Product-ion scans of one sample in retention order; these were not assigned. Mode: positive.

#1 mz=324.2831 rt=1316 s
314.6888 : 62 | 307.1956 : 387 | 306.2681 : 999 | 296.7227 : 46 | 292.1774 : 26 | 288.2795 : 70 | 282.9205 : 49 | 281.0400 : 46 | 280.2808 : 28 | 268.1103 : 67 | 267.1009 : 75 | 266.2404 : 55 | 265.0991 : 84 | 263.9450 : 170 | 251.1135 : 59 | 247.2556 : 47 | 246.2618 : 70 | 244.1146 : 39 | 232.2199 : 28 | 212.0041 : 116 | 207.1926 : 59 | 183.1765 : 72 | 179.1878 : 74 | 177.1658 : 67 | 170.1927 : 28 | 118.8993 : 72 | 111.1040 : 38 | 103.0463 : 33

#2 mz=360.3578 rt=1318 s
360.3575 : 999 | 268.2960 : 28 | 242.2806 : 28 | 240.2650 : 215 | 136.1101 : 89 | 119.0840 : 713 | 91.0531 : 35

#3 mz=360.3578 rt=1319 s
343.2096 : 27 | 342.1968 : 61 | 268.2693 : 81 | 242.1987 : 230 | 240.8421 : 32 | 240.2143 : 999 | 136.0796 : 89 | 119.0563 : 528 | 91.0663 : 34

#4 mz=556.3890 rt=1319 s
556.3892 : 504 | 283.2592 : 39 | 229.1400 : 34 | 184.0707 : 197 | 124.9980 : 12 | 104.1057 : 999

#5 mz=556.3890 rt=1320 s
548.4632 : 113 | 547.7396 : 367 | 540.8634 : 52 | 540.1068 : 67 | 539.3721 : 999 | 538.4129 : 558 | 537.3682 : 57 | 521.3222 : 152 | 520.2949 : 118 | 514.3939 : 57 | 513.4814 : 48 | 510.5731 : 49 | 500.2893 : 73 | 498.3460 : 124 | 497.4908 : 302 | 496.2253 : 235 | 495.4344 : 87 | 493.2372 : 52 | 470.9921 : 47 | 469.3072 : 124 | 435.3843 : 48 | 415.3940 : 712 | 409.2200 : 64 | 371.4288 : 133 | 283.2748 : 704 | 229.1462 : 687 | 219.0778 : 56 | 184.0117 : 110

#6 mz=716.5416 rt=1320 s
285.2740 : 21 | 241.2482 : 14 | 221.1347 : 32 | 197.2228 : 12 | 191.1392 : 21 | 184.0703 : 76 | 177.1094 : 249 | 175.0941 : 25 | 135.0996 : 22 | 133.0840 : 999 | 131.0683 : 45 | 127.1468 : 16 | 125.1309 : 16 | 117.0893 : 130 | 113.1308 : 16 | 111.1152 : 40 | 99.1155 : 16 | 97.0999 : 52

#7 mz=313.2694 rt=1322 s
313.2704 : 171 | 296.1540 : 145 | 295.2008 : 120 | 271.1633 : 245 | 268.2623 : 104 | 265.1931 : 76 | 255.8864 : 276 | 217.1002 : 85 | 209.0929 : 138 | 193.0981 : 496 | 185.0937 : 91 | 183.1004 : 159 | 173.1271 : 96 | 159.0790 : 95 | 149.0189 : 119 | 137.1305 : 77 | 135.1149 : 85 | 129.0528 : 282 | 123.1149 : 255 | 117.0685 : 130 | 115.0517 : 79 | 111.0425 : 312 | 109.0996 : 408 | 105.0320 : 999 | 101.0583 : 245 | 97.1001 : 133 | 95.0844 : 557 | 91.0530 : 530

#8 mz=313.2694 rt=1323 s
296.1711 : 68 | 295.1464 : 579 | 287.1175 : 23 | 285.2633 : 26 | 283.2526 : 232 | 281.2992 : 110 | 268.1772 : 30 | 267.1549 : 58 | 257.2145 : 52 | 253.1568 : 147 | 247.1119 : 29 | 239.0777 : 107 | 229.1692 : 280 | 213.0385 : 41 | 212.1610 : 24 | 211.1584 : 567 | 209.1155 : 56 | 207.0818 : 27 | 205.0544 : 321 | 201.1445 : 44 | 193.0559 : 150 | 183.1407 : 81 | 148.9683 : 35 | 129.0288 : 30 | 123.1492 : 39 | 111.0548 : 48 | 105.1327 : 32 | 85.0107 : 999

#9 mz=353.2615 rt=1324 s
336.8609 : 39 | 336.2456 : 458 | 335.3265 : 999 | 332.2917 : 38 | 322.8746 : 39 | 317.3316 : 138 | 311.1163 : 147 | 309.3338 : 51 | 307.3409 : 102 | 297.2951 : 119 | 296.1999 : 44 | 293.1770 : 171 | 287.2884 : 31 | 283.0464 : 232 | 281.2200 : 115 | 279.2468 : 49 | 263.1457 : 72 | 241.0778 : 39 | 235.0722 : 38 | 226.9961 : 43 | 214.9758 : 95 | 210.1718 : 32 | 205.1339 : 39 | 193.1772 : 47 | 180.0752 : 33 | 164.9467 : 39 | 153.0788 : 33 | 135.1434 : 42

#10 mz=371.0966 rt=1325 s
355.0647 : 355 | 353.0403 : 18 | 339.0338 : 14 | 329.0024 : 47 | 310.9922 : 60 | 299.0565 : 32 | 285.0054 : 583 | 281.0477 : 25 | 268.9716 : 22 | 268.9457 : 67 | 266.9951 : 88 | 195.0330 : 999 | 192.8951 : 16 | 184.8536 : 10 | 161.0278 : 14 | 159.0121 : 22 | 149.0427 : 27 | 134.9766 : 11 | 118.9820 : 18 | 116.9663 : 209

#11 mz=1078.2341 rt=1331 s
1045.7377 : 66 | 1042.5790 : 50 | 1029.7065 : 47 | 1020.5774 : 51 | 1018.3514 : 109 | 1011.0706 : 157 | 1004.0940 : 134 | 991.4980 : 27 | 953.3130 : 53 | 920.6432 : 113 | 738.1764 : 40 | 692.9397 : 37 | 679.6320 : 21 | 654.3160 : 16 | 652.4662 : 41 | 619.5339 : 81 | 616.1880 : 999 | 614.9841 : 23 | 594.1439 : 82 | 584.1294 : 22 | 439.3012 : 17 | 379.8148 : 20

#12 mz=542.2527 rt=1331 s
482.2492 : 52 | 463.1258 : 38 | 429.0816 : 55 | 421.2035 : 27 | 297.2748 : 29 | 283.2586 : 999 | 215.1242 : 185 | 209.2230 : 67 | 207.2065 : 23 | 203.0737 : 21 | 201.1084 : 21 | 187.0000 : 33 | 185.1143 : 613 | 177.0056 : 140 | 167.9767 : 19 | 153.1623 : 32 | 151.1447 : 17 | 139.1461 : 50 | 137.1302 : 24 | 133.0843 : 20 | 125.1305 : 203 | 123.1148 : 38 | 111.1152 : 510 | 109.0996 : 29 | 107.0476 : 33 | 97.0998 : 699 | 95.0843 : 67 | 95.0477 : 114

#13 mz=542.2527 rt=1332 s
526.1256 : 37 | 525.2653 : 584 | 524.5151 : 151 | 523.5842 : 18 | 507.4224 : 34 | 506.4777 : 16 | 498.3355 : 10 | 495.4135 : 11 | 484.3899 : 25 | 482.3889 : 47 | 461.3855 : 23 | 457.2236 : 11 | 413.2104 : 16 | 367.2039 : 999 | 327.2346 : 16 | 325.3018 : 14 | 311.1931 : 75 | 297.1444 : 112 | 284.0469 : 11 | 283.2283 : 192 | 269.1102 : 30 | 255.0707 : 11 | 215.1951 : 19 | 209.1718 : 490 | 185.0939 : 37 | 153.1283 : 16 | 139.0571 : 42 | 125.0667 : 37

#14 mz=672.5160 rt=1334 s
489.3471 : 52 | 285.2742 : 31 | 241.2490 : 20 | 221.1347 : 31 | 197.2239 : 13 | 184.0703 : 14 | 177.1094 : 267 | 175.0938 : 20 | 161.1145 : 11 | 141.1614 : 11 | 135.0998 : 20 | 133.0840 : 999 | 131.0683 : 38 | 125.1306 : 17 | 117.0893 : 134 | 113.1308 : 17 | 111.1152 : 38 | 99.1154 : 24 | 97.0998 : 64

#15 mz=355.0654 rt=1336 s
339.1048 : 95 | 337.2672 : 37 | 284.9780 : 62 | 268.9171 : 17 | 266.9152 : 999 | 175.1095 : 53 | 103.1059 : 31

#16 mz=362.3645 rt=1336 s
362.3640 : 999 | 244.2872 : 8 | 243.2843 : 12 | 242.2713 : 43 | 241.2684 : 73 | 240.2649 : 24 | 121.0906 : 42 | 120.0872 : 221 | 119.0839 : 226

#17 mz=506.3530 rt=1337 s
506.3526 : 999 | 466.1208 : 11 | 447.2671 : 15 | 432.0835 : 15 | 365.2995 : 28 | 240.0957 : 361 | 184.0704 : 584 | 181.0233 : 338 | 166.0602 : 29 | 124.9980 : 235 | 109.0996 : 14 | 104.1056 : 975 | 95.0842 : 25

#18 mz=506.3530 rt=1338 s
498.2370 : 26 | 490.0655 : 14 | 489.3160 : 107 | 488.4823 : 260 | 487.8476 : 26 | 471.2437 : 25 | 460.3385 : 14 | 450.2053 : 15 | 448.2415 : 18 | 447.3744 : 86 | 446.1764 : 35 | 445.1878 : 25 | 366.3059 : 15 | 365.3109 : 999 | 352.1899 : 23 | 273.2806 : 13 | 239.9997 : 200 | 184.0436 : 43 | 181.0192 : 44 | 125.0233 : 20 | 104.1325 : 52

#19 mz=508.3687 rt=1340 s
503.0704 : 23 | 500.1061 : 61 | 498.7935 : 26 | 491.3594 : 91 | 490.4471 : 301 | 476.4388 : 22 | 472.1281 : 23 | 467.1844 : 44 | 466.2883 : 23 | 462.2801 : 22 | 450.2402 : 29 | 449.3747 : 189 | 448.3180 : 105 | 431.4639 : 46 | 423.2198 : 42 | 421.2812 : 331 | 419.0984 : 28 | 409.9705 : 26 | 390.3283 : 26 | 367.4051 : 216 | 366.7708 : 62 | 365.1368 : 21 | 320.8818 : 33 | 193.0478 : 22 | 190.9511 : 25 | 184.0990 : 84 | 125.0012 : 27 | 104.0503 : 999

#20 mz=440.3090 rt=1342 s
422.2867 : 396 | 420.2784 : 19 | 366.2616 : 182 | 365.2589 : 43 | 364.2556 : 27 | 286.2971 : 478 | 285.2938 : 152 | 284.2906 : 224 | 268.2870 : 999 | 267.2835 : 451 | 266.2801 : 713 | 157.0120 : 12 | 155.0087 : 41 | 142.0243 : 20 | 128.0686 : 81 | 111.0425 : 26 | 100.0744 : 18 | 98.9828 : 21 | 97.0998 : 13

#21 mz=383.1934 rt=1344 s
365.3405 : 403 | 355.9366 : 32 | 354.1951 : 36 | 353.3328 : 74 | 340.1138 : 75 | 338.1008 : 33 | 335.1943 : 38 | 327.1366 : 999 | 323.2841 : 240 | 322.1912 : 35 | 320.1547 : 30 | 301.3637 : 37 | 297.2280 : 32 | 283.1795 : 208 | 281.1864 : 54 | 271.2579 : 65 | 259.3123 : 36 | 241.0574 : 56 | 239.2998 : 30 | 224.9898 : 46 | 223.0489 : 84 | 215.1489 : 129 | 211.1398 : 73 | 195.1058 : 74 | 177.0836 : 60 | 161.1769 : 45 | 159.0718 : 128 | 147.1532 : 63

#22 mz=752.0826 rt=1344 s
663.3863 : 127 | 653.4757 : 61 | 647.0447 : 62 | 489.3116 : 24 | 433.4406 : 18 | 414.2125 : 22 | 366.0709 : 20 | 334.2202 : 22 | 271.1897 : 23 | 244.0270 : 22 | 190.9219 : 23 | 190.1174 : 22 | 185.0735 : 22 | 184.0705 : 206 | 171.0627 : 253 | 143.0680 : 999 | 133.0834 : 40 | 125.0573 : 61 | 115.0738 : 572 | 113.0574 : 21 | 104.1053 : 28 | 91.1182 : 18

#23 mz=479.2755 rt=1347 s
470.3922 : 77 | 462.2542 : 340 | 461.1806 : 999 | 449.3212 : 64 | 447.3672 : 101 | 436.1453 : 157 | 434.4388 : 89 | 433.4283 : 221 | 423.4607 : 69 | 422.8578 : 277 | 421.1429 : 163 | 419.2979 : 321 | 418.3993 : 88 | 417.3333 : 75 | 405.4019 : 66 | 378.2588 : 70 | 374.2122 : 57 | 368.1840 : 73 | 355.2729 : 112 | 342.3065 : 94 | 299.2328 : 61 | 296.3319 : 113 | 273.2746 : 193 | 271.1765 : 52 | 256.3077 : 90 | 240.1387 : 148 | 181.0190 : 53 | 104.0988 : 139

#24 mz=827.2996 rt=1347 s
827.2977 : 999 | 703.5837 : 12 | 534.9603 : 11 | 520.6857 : 10 | 463.1232 : 614 | 447.0917 : 26 | 445.1112 : 81 | 441.7503 : 10 | 429.0818 : 307 | 389.0512 : 25 | 273.2338 : 10 | 262.8382 : 14 | 207.9944 : 21 | 199.7618 : 10 | 193.1168 : 10 | 184.0702 : 41 | 179.9691 : 10

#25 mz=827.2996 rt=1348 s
809.7399 : 81 | 795.5065 : 60 | 791.4270 : 115 | 784.0743 : 52 | 783.4200 : 46 | 769.4579 : 76 | 768.6838 : 262 | 742.7012 : 47 | 741.7910 : 73 | 729.7086 : 81 | 725.0861 : 129 | 723.5725 : 52 | 696.7045 : 75 | 694.6450 : 68 | 665.4492 : 70 | 644.2621 : 47 | 642.4958 : 134 | 620.8225 : 116 | 619.7761 : 131 | 583.5254 : 101 | 463.1998 : 76 | 445.1129 : 999 | 443.3179 : 52 | 430.1211 : 65 | 429.1548 : 640 | 395.2550 : 48 | 389.0040 : 52 | 299.1032 : 49

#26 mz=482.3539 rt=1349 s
482.3526 : 417 | 421.2019 : 42 | 184.0704 : 168 | 167.9772 : 23 | 124.9980 : 37 | 104.1056 : 999

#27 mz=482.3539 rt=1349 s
482.3509 : 246 | 473.8569 : 32 | 465.4063 : 267 | 464.3738 : 136 | 463.7366 : 20 | 440.2163 : 16 | 439.3340 : 65 | 437.2992 : 11 | 423.3396 : 27 | 422.2336 : 53 | 421.2292 : 499 | 405.3482 : 23 | 383.3900 : 12 | 341.3402 : 15 | 283.2508 : 39 | 241.1756 : 14 | 240.1544 : 15 | 184.1035 : 20 | 167.9052 : 50 | 104.0838 : 999

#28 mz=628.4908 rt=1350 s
445.3237 : 13 | 415.2426 : 10 | 285.2744 : 21 | 241.2499 : 12 | 221.1352 : 35 | 197.2225 : 10 | 177.1093 : 247 | 175.0939 : 20 | 141.1611 : 10 | 135.0996 : 14 | 133.0839 : 999 | 131.0682 : 39 | 127.1467 : 11 | 125.1306 : 13 | 117.0893 : 103 | 111.1152 : 38 | 99.1156 : 15 | 97.0999 : 54

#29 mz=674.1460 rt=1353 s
547.0476 : 138 | 505.0376 : 21 | 491.3614 : 11 | 490.3513 : 22 | 210.1456 : 386 | 184.0704 : 44 | 182.1512 : 160 | 146.9791 : 12 | 134.0876 : 10 | 133.0840 : 54 | 128.0688 : 999 | 110.0582 : 12 | 100.1107 : 60 | 100.0744 : 256

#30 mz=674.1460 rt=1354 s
668.6359 : 17 | 665.2449 : 21 | 662.2322 : 16 | 657.6320 : 143 | 656.5381 : 914 | 655.5364 : 72 | 638.6339 : 15 | 624.4592 : 42 | 618.3668 : 15 | 617.5953 : 15 | 616.2836 : 14 | 615.3114 : 96 | 614.2828 : 138 | 589.1957 : 45 | 575.1796 : 47 | 551.4581 : 15 | 546.6716 : 15 | 531.5767 : 18 | 530.9285 : 17 | 504.0764 : 25 | 490.3357 : 26 | 480.5414 : 17 | 460.3851 : 19 | 459.3714 : 37 | 330.3377 : 37 | 286.3130 : 19 | 210.0831 : 999 | 181.9915 : 19

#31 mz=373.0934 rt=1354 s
373.0886 : 18 | 357.0600 : 30 | 287.0025 : 29 | 284.2621 : 970 | 283.2587 : 999 | 246.9575 : 11 | 187.0949 : 17 | 112.1259 : 11

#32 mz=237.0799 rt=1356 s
237.0796 : 88 | 227.9222 : 11 | 195.0332 : 999 | 152.9870 : 31 | 134.9767 : 102 | 116.9665 : 787

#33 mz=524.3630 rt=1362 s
507.3687 : 102 | 506.3238 : 115 | 488.3158 : 12 | 486.7075 : 11 | 468.2864 : 11 | 464.1525 : 25 | 463.2125 : 36 | 352.3801 : 11 | 339.3715 : 38 | 185.1353 : 18 | 184.0204 : 999

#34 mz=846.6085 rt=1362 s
665.0363 : 77 | 661.6021 : 59 | 661.5338 : 56 | 605.5320 : 50 | 605.4853 : 48 | 370.1837 : 70 | 356.1035 : 65 | 296.9228 : 51 | 283.2586 : 999 | 276.2413 : 55 | 184.0709 : 375 | 133.0841 : 193 | 115.0731 : 120 | 101.0573 : 77

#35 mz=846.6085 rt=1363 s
829.6195 : 323 | 828.6449 : 343 | 810.0814 : 43 | 801.0470 : 30 | 787.5206 : 29 | 786.4998 : 78 | 785.1926 : 70 | 768.6427 : 30 | 760.8452 : 45 | 759.7090 : 32 | 748.5131 : 27 | 746.5127 : 30 | 745.4155 : 43 | 715.2881 : 33 | 661.7431 : 999 | 639.8841 : 78 | 628.4169 : 32 | 605.6138 : 31 | 564.2216 : 80 | 562.3622 : 73 | 512.4718 : 28 | 508.3405 : 33 | 507.2287 : 37 | 485.1696 : 37 | 463.4265 : 30 | 423.7579 : 29 | 283.2467 : 155 | 184.1491 : 54

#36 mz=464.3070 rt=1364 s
464.3058 : 268 | 446.2959 : 238 | 390.2712 : 143 | 310.3058 : 483 | 292.2954 : 999 | 198.0493 : 10 | 173.0183 : 17 | 171.1356 : 12 | 155.0081 : 38 | 142.0243 : 16 | 109.0997 : 17 | 98.9827 : 12 | 95.0843 : 17

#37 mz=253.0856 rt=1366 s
239.9157 : 193 | 235.2013 : 110 | 235.1623 : 61 | 235.1262 : 53 | 229.9200 : 641 | 211.9087 : 54 | 211.0280 : 96 | 207.2071 : 60 | 196.1663 : 67 | 195.0329 : 369 | 192.9993 : 143 | 168.9815 : 999 | 151.1459 : 57 | 150.9716 : 62 | 150.9532 : 196 | 141.0891 : 45 | 137.1306 : 46 | 133.0631 : 70 | 132.9610 : 195 | 126.9354 : 127 | 123.1153 : 131 | 121.0998 : 46 | 116.9664 : 544 | 109.0996 : 178 | 108.9250 : 745 | 105.0321 : 48 | 97.0996 : 84 | 95.0843 : 223

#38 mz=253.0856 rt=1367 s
237.0512 : 24 | 236.1048 : 29 | 235.1589 : 999 | 232.1470 : 31 | 225.2105 : 20 | 219.0587 : 29 | 218.0676 : 25 | 217.2232 : 210 | 211.0401 : 647 | 207.1816 : 116 | 197.1267 : 134 | 196.1308 : 22 | 194.9916 : 818 | 193.9704 : 25 | 192.9075 : 299 | 189.1657 : 23 | 181.1426 : 31 | 179.1678 : 61 | 175.0755 : 39 | 171.0923 : 26 | 169.0146 : 133 | 153.0526 : 19 | 151.0192 : 74 | 141.1205 : 70 | 139.1630 : 35 | 135.1378 : 21 | 123.0702 : 53 | 99.1262 : 24

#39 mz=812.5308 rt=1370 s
803.7045 : 43 | 795.6002 : 70 | 794.3619 : 234 | 782.5602 : 38 | 776.5360 : 52 | 756.4258 : 62 | 753.5369 : 86 | 752.3611 : 49 | 750.9204 : 58 | 746.6235 : 34 | 740.2987 : 32 | 727.2439 : 104 | 725.6038 : 999 | 714.6302 : 569 | 709.1635 : 31 | 702.8672 : 36 | 691.3992 : 37 | 680.6821 : 32 | 645.6346 : 97 | 629.2777 : 33 | 627.6067 : 645 | 606.4089 : 59 | 605.5420 : 821 | 603.3635 : 35 | 530.5496 : 33 | 309.1754 : 39 | 207.9134 : 925 | 183.9870 : 79

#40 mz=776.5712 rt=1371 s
761.6338 : 83 | 759.5627 : 56 | 758.2468 : 999 | 752.8901 : 44 | 748.6227 : 57 | 744.3008 : 86 | 741.7592 : 86 | 732.4320 : 109 | 719.7097 : 84 | 699.5654 : 78 | 693.3378 : 46 | 691.2971 : 47 | 662.7421 : 59 | 636.2490 : 91 | 630.5392 : 50 | 619.2776 : 117 | 591.6271 : 836 | 590.3752 : 48 | 563.2195 : 98 | 558.3120 : 180 | 540.2250 : 48 | 520.3043 : 66 | 504.2698 : 56 | 479.3218 : 43 | 455.8662 : 65 | 435.9579 : 86 | 399.4300 : 48 | 184.0399 : 159

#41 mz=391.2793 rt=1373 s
374.2705 : 29 | 373.3568 : 166 | 350.2742 : 18 | 345.3377 : 12 | 335.1602 : 11 | 331.2504 : 25 | 317.2620 : 17 | 279.1162 : 999 | 277.1722 : 18 | 264.9674 : 14 | 261.0157 : 278 | 251.0675 : 70 | 195.1215 : 15 | 177.1686 : 11 | 167.0999 : 189 | 149.8181 : 11 | 148.9603 : 796 | 113.0401 : 333 | 71.1033 : 53

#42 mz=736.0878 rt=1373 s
673.0544 : 999 | 617.0306 : 107 | 603.7394 : 11 | 377.7781 : 14 | 354.4224 : 13 | 338.0110 : 13 | 311.8655 : 14 | 225.1345 : 13 | 193.1469 : 23 | 192.1438 : 73 | 191.1403 : 53 | 185.0740 : 89 | 184.0704 : 685 | 173.0782 : 86 | 155.0678 : 156 | 137.0583 : 19 | 135.0789 : 16 | 127.0735 : 966 | 115.1071 : 13 | 111.0115 : 11 | 109.0633 : 340 | 99.0792 : 120 | 99.0428 : 198 | 92.1072 : 12

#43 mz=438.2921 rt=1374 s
438.2909 : 168 | 420.2812 : 188 | 364.2558 : 107 | 284.2906 : 420 | 266.2802 : 999 | 155.0081 : 34 | 98.9829 : 11

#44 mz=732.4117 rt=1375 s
732.4081 : 24 | 676.3481 : 40 | 620.2864 : 25 | 564.2239 : 16 | 542.2774 : 27 | 486.2144 : 18 | 223.1292 : 235 | 205.1193 : 15 | 191.1399 : 999 | 184.0703 : 322 | 181.1194 : 73 | 167.0676 : 12 | 165.0884 : 75 | 163.1456 : 53 | 163.1093 : 22 | 149.0938 : 84 | 135.0784 : 137 | 123.0787 : 10 | 121.0993 : 14

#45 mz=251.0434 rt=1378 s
234.1764 : 46 | 233.2039 : 999 | 223.0590 : 25 | 215.1252 : 82 | 209.9089 : 38 | 209.2450 : 103 | 208.1286 : 34 | 205.1854 : 63 | 195.2481 : 56 | 193.1234 : 44 | 191.1682 : 88 | 189.0314 : 45 | 188.1873 : 17 | 177.1555 : 40 | 175.0196 : 417 | 167.1464 : 90 | 165.0625 : 34 | 163.1314 : 37 | 151.1007 : 65 | 149.0393 : 81 | 143.1503 : 24 | 137.1432 : 31 | 127.1234 : 121 | 123.0820 : 130 | 117.0333 : 179 | 107.0698 : 19 | 99.0295 : 24 | 95.1157 : 22

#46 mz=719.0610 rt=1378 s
673.0543 : 644 | 617.0290 : 104 | 185.0739 : 23 | 184.0704 : 999 | 173.0782 : 53 | 155.0679 : 106 | 137.0574 : 19 | 133.0841 : 11 | 127.0735 : 731 | 124.9979 : 11 | 109.0633 : 304 | 99.0791 : 90 | 99.0427 : 137

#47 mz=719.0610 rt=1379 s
702.2577 : 32 | 701.0463 : 999 | 675.3035 : 15 | 674.2123 : 12 | 673.0538 : 769 | 662.2955 : 18 | 658.5879 : 11 | 634.4001 : 17 | 631.8022 : 10 | 619.4009 : 13 | 577.7208 : 17 | 525.4016 : 13 | 184.0618 : 135 | 155.0214 : 27

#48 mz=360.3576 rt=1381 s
360.3575 : 940 | 320.8506 : 11 | 268.2959 : 12 | 242.2805 : 37 | 240.2649 : 259 | 136.1101 : 13 | 119.0839 : 999 | 91.0531 : 22

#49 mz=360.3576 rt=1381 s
343.2002 : 73 | 342.2808 : 51 | 287.1040 : 17 | 268.3195 : 17 | 242.2644 : 173 | 240.2316 : 999 | 136.1249 : 22 | 119.0442 : 475

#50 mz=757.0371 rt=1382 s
757.0330 : 532 | 617.7114 : 52 | 613.3345 : 264 | 610.3105 : 81 | 604.5322 : 44 | 566.2640 : 162 | 565.2490 : 72 | 489.3492 : 199 | 483.9947 : 48 | 436.9780 : 53 | 359.9480 : 47 | 346.7059 : 44 | 311.2902 : 195 | 291.7963 : 46 | 216.1235 : 53 | 215.1254 : 83 | 184.0703 : 999 | 156.0493 : 42 | 148.1303 : 37 | 146.9792 : 159 | 100.9034 : 39

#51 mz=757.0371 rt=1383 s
739.8402 : 158 | 739.1351 : 999 | 738.1586 : 204 | 724.8677 : 179 | 721.3899 : 250 | 714.6792 : 174 | 713.4656 : 301 | 712.4114 : 458 | 700.6290 : 104 | 699.5205 : 155 | 698.6083 : 341 | 697.6068 : 840 | 696.3918 : 125 | 695.0461 : 206 | 693.4197 : 132 | 680.5247 : 148 | 673.4115 : 122 | 672.4977 : 924 | 671.2205 : 266 | 653.5093 : 115 | 635.3920 : 107 | 616.0204 : 117 | 597.5133 : 105 | 566.4287 : 346 | 565.3385 : 198 | 411.0120 : 100 | 311.3077 : 215 | 184.0670 : 129

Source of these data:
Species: Homo sapiens
Instrument: LTQ Orbitrap Velos
Study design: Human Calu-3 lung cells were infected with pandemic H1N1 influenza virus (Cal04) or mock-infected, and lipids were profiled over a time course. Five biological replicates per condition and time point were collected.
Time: 48 h
Treatment: pandemic H1N1 influenza virus (Cal04)
Strain: Calu-3
Extract: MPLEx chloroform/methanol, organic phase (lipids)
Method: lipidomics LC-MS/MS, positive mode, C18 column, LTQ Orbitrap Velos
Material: cultured lung cells, lipid extract
Title: Human Calu-3 cell lipidome response to H1N1
Tags: omics, lipidomics, H7N9
